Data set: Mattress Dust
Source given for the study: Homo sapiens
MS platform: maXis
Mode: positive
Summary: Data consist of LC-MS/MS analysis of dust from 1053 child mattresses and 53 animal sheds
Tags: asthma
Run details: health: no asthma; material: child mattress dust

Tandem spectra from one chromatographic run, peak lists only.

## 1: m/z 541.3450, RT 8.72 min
<pre>
144.0760 (643)
177.1129 (542)
541.3452 (10000)
</pre>

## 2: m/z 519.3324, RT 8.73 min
<pre>
133.0858 (272)
162.9898 (464)
166.0904 (500)
289.1656 (568)
359.2091 (643)
360.2153 (311)
517.3705 (4243)
519.3309 (10000)
</pre>

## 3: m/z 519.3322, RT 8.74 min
<pre>
133.0890 (324)
160.9749 (480)
162.9884 (719)
166.0922 (349)
359.2056 (352)
378.2319 (355)
516.8196 (449)
517.3701 (3528)
519.3329 (10000)
</pre>

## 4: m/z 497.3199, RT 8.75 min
<pre>
133.0875 (1161)
144.0779 (401)
177.1131 (424)
333.1887 (592)
377.2221 (372)
427.2079 (484)
497.3186 (10000)
</pre>

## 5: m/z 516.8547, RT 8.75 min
<pre>
133.0862 (5220)
144.0774 (4624)
162.9935 (4705)
177.1155 (4309)
187.1338 (5532)
283.2637 (10000)
375.2058 (6089)
377.2128 (9248)
</pre>

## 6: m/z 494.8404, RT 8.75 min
<pre>
133.0864 (10000)
144.0775 (6479)
166.0916 (2893)
177.1104 (4490)
188.1075 (2500)
289.1597 (4861)
427.2104 (7500)
</pre>

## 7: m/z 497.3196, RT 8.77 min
<pre>
133.0846 (527)
144.0751 (555)
427.2090 (773)
494.8084 (551)
497.3188 (10000)
</pre>

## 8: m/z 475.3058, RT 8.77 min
<pre>
133.0851 (665)
144.0787 (525)
177.1083 (471)
289.1571 (356)
311.2973 (385)
333.1906 (512)
377.2186 (496)
419.2305 (369)
472.8011 (471)
473.3424 (3406)
475.3042 (10000)
</pre>

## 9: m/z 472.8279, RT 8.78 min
<pre>
133.0887 (10000)
144.0793 (7031)
166.0888 (6826)
177.1121 (7441)
333.1884 (7441)
377.2137 (5938)
463.2498 (4846)
</pre>

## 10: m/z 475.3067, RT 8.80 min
<pre>
133.0873 (576)
472.2929 (814)
473.3438 (3225)
475.3066 (10000)
</pre>

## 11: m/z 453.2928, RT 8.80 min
<pre>
133.0863 (974)
453.2920 (10000)
</pre>

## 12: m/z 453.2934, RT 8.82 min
<pre>
133.0874 (756)
333.1917 (775)
369.2963 (1188)
370.3027 (1678)
371.2980 (1447)
453.2924 (10000)
</pre>

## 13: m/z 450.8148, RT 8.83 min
<pre>
369.2975 (10000)
370.2998 (2429)
371.3016 (558)
</pre>

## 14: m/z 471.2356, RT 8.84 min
<pre>
142.9412 (1317)
391.2820 (397)
471.2357 (10000)
</pre>

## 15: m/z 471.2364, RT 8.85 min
<pre>
142.9393 (1578)
391.2767 (567)
471.2362 (10000)
</pre>

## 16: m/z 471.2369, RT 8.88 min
<pre>
142.9394 (1577)
195.1217 (477)
391.2777 (972)
471.2378 (10000)
</pre>

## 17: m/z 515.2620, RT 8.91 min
<pre>
142.9388 (708)
395.3140 (584)
435.3086 (376)
513.3560 (359)
515.2623 (10000)
</pre>

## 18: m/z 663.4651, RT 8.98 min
<pre>
661.4060 (82)
663.4644 (10000)
</pre>

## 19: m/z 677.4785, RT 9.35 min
<pre>
677.4792 (10000)
</pre>

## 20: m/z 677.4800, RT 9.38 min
<pre>
283.2632 (574)
677.4792 (10000)
</pre>

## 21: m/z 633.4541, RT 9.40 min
<pre>
633.4550 (10000)
</pre>

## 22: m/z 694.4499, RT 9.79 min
<pre>
133.0847 (741)
144.0764 (1711)
166.0887 (885)
177.1100 (777)
188.1042 (517)
333.1886 (665)
691.4934 (8022)
692.4989 (5073)
694.4474 (10000)
</pre>

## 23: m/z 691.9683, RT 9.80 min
<pre>
133.0865 (8000)
144.0780 (6617)
166.0909 (4308)
177.1116 (10000)
221.1384 (4387)
265.1655 (4079)
690.1005 (5387)
690.4186 (6654)
</pre>

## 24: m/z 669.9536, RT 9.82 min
<pre>
133.0871 (10000)
144.0778 (3440)
166.0898 (4988)
177.1126 (8882)
311.2964 (7266)
333.1833 (2505)
377.2079 (3145)
</pre>

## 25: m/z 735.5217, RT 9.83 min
<pre>
735.5211 (10000)
</pre>

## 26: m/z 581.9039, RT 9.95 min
<pre>
133.0871 (10000)
144.0761 (5796)
166.0886 (2527)
283.2630 (6230)
284.2600 (2681)
333.1916 (3269)
377.2190 (3792)
569.3177 (2744)
</pre>

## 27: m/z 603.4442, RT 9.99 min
<pre>
603.4439 (10000)
</pre>

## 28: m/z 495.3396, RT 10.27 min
<pre>
495.3380 (10000)
</pre>

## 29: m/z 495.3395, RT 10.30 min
<pre>
381.2729 (557)
495.3383 (10000)
</pre>

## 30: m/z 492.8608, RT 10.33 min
<pre>
173.1510 (10000)
</pre>

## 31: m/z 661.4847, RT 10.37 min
<pre>
661.4838 (10000)
</pre>

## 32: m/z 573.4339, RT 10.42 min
<pre>
573.4341 (10000)
</pre>

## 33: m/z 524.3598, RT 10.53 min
<pre>
369.2587 (336)
524.3584 (10000)
</pre>

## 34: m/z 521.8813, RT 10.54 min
<pre>
173.1555 (10000)
</pre>

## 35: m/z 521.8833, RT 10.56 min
<pre>
117.0908 (4075)
173.1517 (10000)
175.1334 (3276)
389.2572 (3904)
487.3300 (3589)
</pre>

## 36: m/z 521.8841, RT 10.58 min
<pre>
115.1113 (7661)
173.1518 (10000)
174.1609 (6729)
485.3441 (5889)
</pre>

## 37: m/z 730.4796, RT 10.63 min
<pre>
117.0976 (412)
133.0871 (596)
144.0783 (409)
166.0911 (906)
177.1115 (453)
188.1033 (804)
210.1134 (467)
232.1326 (470)
333.1899 (538)
377.2145 (419)
728.4920 (528)
730.4726 (10000)
</pre>

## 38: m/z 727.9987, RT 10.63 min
<pre>
133.0867 (9517)
144.0779 (10000)
166.0957 (8154)
177.1138 (9546)
188.1051 (6504)
210.1131 (5791)
421.2461 (3689)
</pre>

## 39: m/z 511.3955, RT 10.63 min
<pre>
511.3951 (10000)
</pre>

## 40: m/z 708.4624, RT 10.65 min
<pre>
133.0872 (730)
144.0760 (645)
166.0876 (1074)
177.1127 (400)
188.1013 (409)
289.1628 (321)
421.2397 (394)
469.3458 (330)
613.3519 (512)
708.4626 (10000)
</pre>

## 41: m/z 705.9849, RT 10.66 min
<pre>
133.0870 (5308)
144.0772 (10000)
166.0904 (4209)
177.1161 (5972)
188.1023 (4565)
210.1169 (4719)
221.1381 (3545)
333.1937 (3215)
</pre>

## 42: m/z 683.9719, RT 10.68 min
<pre>
133.0874 (10000)
144.0770 (7808)
166.0908 (9536)
177.1116 (6987)
188.1049 (9097)
232.1224 (3782)
377.2154 (5288)
421.2401 (3535)
</pre>

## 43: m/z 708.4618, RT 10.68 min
<pre>
144.0758 (570)
708.4619 (10000)
</pre>

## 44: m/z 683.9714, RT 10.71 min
<pre>
102.0691 (3950)
133.0853 (8906)
144.0745 (10000)
166.0904 (6992)
177.1122 (6260)
188.1042 (6841)
221.1385 (6533)
333.1872 (4834)
419.2305 (4043)
421.2421 (3982)
513.3758 (3403)
</pre>

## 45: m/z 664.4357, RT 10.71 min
<pre>
133.0885 (356)
144.0789 (632)
166.0916 (769)
177.1140 (401)
188.1027 (511)
333.1912 (624)
421.2371 (433)
471.3381 (313)
664.4357 (10000)
</pre>

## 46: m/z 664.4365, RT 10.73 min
<pre>
133.0855 (502)
144.0769 (383)
166.0887 (325)
177.1118 (737)
188.1057 (259)
210.1210 (188)
232.1322 (172)
375.2000 (169)
377.2148 (340)
421.2447 (174)
485.3441 (166)
664.4363 (10000)
</pre>

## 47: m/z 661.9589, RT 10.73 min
<pre>
133.0856 (6396)
134.0901 (3032)
144.0781 (10000)
166.0898 (3899)
177.1118 (4973)
188.1029 (2080)
221.1405 (2340)
309.1940 (2218)
377.2144 (6064)
421.2479 (3640)
427.3058 (2634)
463.2542 (2131)
545.3920 (2271)
639.3695 (2010)
657.3744 (2148)
659.4552 (2668)
</pre>

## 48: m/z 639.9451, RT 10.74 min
<pre>
133.0876 (10000)
144.0767 (2661)
166.0913 (2642)
177.1113 (5479)
289.1616 (2661)
333.1837 (3701)
427.3107 (3203)
</pre>

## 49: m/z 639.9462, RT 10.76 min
<pre>
102.0666 (3501)
133.0869 (6699)
144.0773 (8281)
166.0910 (9351)
177.1127 (9067)
178.1192 (3704)
188.1019 (3198)
199.0954 (2186)
210.1165 (3523)
221.1391 (10000)
289.1594 (2125)
333.1868 (3076)
377.2142 (4858)
399.2701 (2957)
421.2406 (4797)
501.3361 (2389)
515.3528 (2469)
529.3566 (2854)
</pre>

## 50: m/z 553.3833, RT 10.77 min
<pre>
553.3143 (578)
553.3820 (10000)
553.8817 (5503)
</pre>

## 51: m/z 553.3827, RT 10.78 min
<pre>
115.1093 (436)
173.1540 (385)
371.2372 (523)
553.3803 (10000)
</pre>

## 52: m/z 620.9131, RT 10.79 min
<pre>
133.0878 (345)
144.0782 (459)
166.0902 (411)
177.1120 (258)
188.1021 (302)
333.1913 (299)
375.1978 (226)
385.2484 (254)
422.2403 (282)
620.9111 (10000)
</pre>

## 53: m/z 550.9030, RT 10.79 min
<pre>
173.1530 (10000)
429.2765 (5176)
</pre>

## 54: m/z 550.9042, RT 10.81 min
<pre>
115.1113 (4722)
117.0945 (4880)
173.1546 (10000)
174.1607 (4761)
199.1329 (4563)
273.1646 (6270)
311.2135 (5752)
369.2618 (4404)
371.2490 (6787)
429.2844 (4919)
503.3676 (5356)
</pre>

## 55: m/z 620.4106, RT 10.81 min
<pre>
133.0878 (491)
144.0798 (438)
166.0905 (459)
188.1000 (441)
210.1131 (328)
221.1418 (425)
283.2663 (441)
620.4100 (10000)
</pre>

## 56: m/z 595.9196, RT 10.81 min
<pre>
133.0877 (7290)
144.0772 (10000)
166.0903 (4980)
177.1124 (8174)
178.1139 (2429)
188.0999 (3093)
210.1129 (2390)
232.1358 (2551)
333.1908 (3674)
334.1922 (2108)
377.2188 (2108)
421.2325 (2993)
569.3018 (2810)
</pre>

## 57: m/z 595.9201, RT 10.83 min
<pre>
102.0691 (2737)
133.0861 (7612)
144.0771 (6255)
166.0905 (6172)
177.1112 (10000)
210.1122 (2202)
221.1360 (4363)
333.1858 (2551)
377.2166 (5825)
421.2403 (3972)
569.3197 (3435)
</pre>

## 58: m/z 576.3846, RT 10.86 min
<pre>
133.0860 (812)
144.0750 (420)
166.0896 (732)
177.1143 (994)
188.1057 (516)
289.1687 (299)
333.1877 (420)
377.2125 (793)
419.2193 (315)
421.2413 (644)
569.3206 (356)
576.3845 (10000)
</pre>

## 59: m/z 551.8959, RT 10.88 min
<pre>
117.0954 (3696)
133.0852 (10000)
144.0749 (6772)
166.0924 (5156)
173.1521 (5312)
177.1145 (8726)
377.2169 (4939)
487.3331 (6211)
525.2838 (5713)
</pre>

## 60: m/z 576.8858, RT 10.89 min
<pre>
144.0750 (882)
377.2129 (1081)
421.2452 (1585)
576.8837 (10000)
</pre>
